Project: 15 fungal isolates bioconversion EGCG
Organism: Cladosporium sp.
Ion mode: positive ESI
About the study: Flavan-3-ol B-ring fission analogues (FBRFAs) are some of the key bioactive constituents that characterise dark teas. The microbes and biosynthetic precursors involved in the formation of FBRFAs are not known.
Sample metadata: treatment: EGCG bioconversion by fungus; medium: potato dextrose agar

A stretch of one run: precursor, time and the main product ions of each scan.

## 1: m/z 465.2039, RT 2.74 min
98.0566	6
116.0729	5
176.0700	11
188.0912	7
190.0856	5
208.1080	5
238.1134	5
303.1493	21
304.1552	5
465.2050	100

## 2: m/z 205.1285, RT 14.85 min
178.1185	11
205.1289	100

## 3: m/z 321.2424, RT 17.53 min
95.0810	2
107.0838	2
109.0629	5
122.0755	2
123.0809	25
124.0753	3
135.0771	5
145.1059	2
179.1392	24
180.1456	5
265.1732	6
266.1855	1
303.2209	2
321.2435	100

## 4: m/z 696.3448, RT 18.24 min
147.1164	8
239.0450	4
295.1067	2
337.0215	15
393.0813	10
394.0894	2
525.1780	9
581.2412	17
582.2486	6
637.3082	100
638.3136	27
639.3132	6
696.3450	28

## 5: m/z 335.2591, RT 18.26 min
81.0708	3
109.0643	8
121.0981	3
123.0794	26
124.0766	5
133.1032	3
135.0828	6
136.0877	4
137.0951	3
179.1405	43
180.1415	4
303.2360	3
335.2581	100

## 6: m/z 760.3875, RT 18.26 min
123.0893	3
124.0858	100
125.0802	17
126.0659	16
637.3057	4
756.4703	5
760.3896	19
